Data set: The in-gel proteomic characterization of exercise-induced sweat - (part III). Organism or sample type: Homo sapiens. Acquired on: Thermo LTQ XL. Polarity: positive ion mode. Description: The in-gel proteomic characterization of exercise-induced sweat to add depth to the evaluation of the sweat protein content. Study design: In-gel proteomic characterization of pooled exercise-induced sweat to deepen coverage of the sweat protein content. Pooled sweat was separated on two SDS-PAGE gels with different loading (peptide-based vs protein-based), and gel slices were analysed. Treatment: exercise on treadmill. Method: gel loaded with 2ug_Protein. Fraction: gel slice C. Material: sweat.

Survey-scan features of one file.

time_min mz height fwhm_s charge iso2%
11.58 670.951 7.9e4 116 1 -
11.58 675.906 7.5e4 92 - -
11.83 680.861 7.9e4 91 1 -
12.08 598.868 1.1e5 105 1 -
12.08 660.874 8.8e4 128 - -
12.96 696.845 1.2e5 158 1 -
13.33 560.870 2.1e5 180 1 -
13.33 424.896 1.6e5 248 1 -
13.33 430.913 1.4e5 180 1 -
14.46 586.281 1.1e5 84 2 -
14.46 575.290 9.6e4 92 2 -
14.58 597.272 9.1e4 84 2 -
16.10 817.476 1.3e5 105 1 11
16.23 839.458 7.8e4 113 1 11
16.36 517.297 1.1e5 119 - -
17.09 559.293 1.0e5 125 1 -
17.21 674.346 7.6e5 138 1 7
17.21 739.299 1.0e5 153 1 -
17.34 537.311 4.1e5 145 1 -
17.34 667.268 8.1e4 145 1 -
17.46 728.336 1.9e5 145 1 -
17.46 476.245 9.5e4 117 1 -
17.58 717.317 3.6e5 145 1 -
17.58 654.279 2.2e5 22 1 -
17.71 825.356 4.7e5 36 - -
17.71 661.350 2.8e5 29 - -
17.71 590.313 2.2e5 29 1 -
17.71 461.271 1.3e5 35 - -
17.71 808.418 1.2e5 22 - -
17.82 530.232 1.1e5 175 - -
18.06 515.329 2.3e6 130 1 3
18.06 537.774 2.1e6 35 - -
18.06 875.508 8.2e5 21 1 12
18.06 760.782 5.6e5 42 2 -
18.06 706.354 5.3e5 130 1 5
18.06 438.258 2.1e5 27 2 -
18.06 391.233 2.0e5 131 1 -
18.06 1520.558 2.0e5 42 1 32
18.06 768.765 1.7e5 42 2 -
18.06 547.918 1.7e5 21 3 -
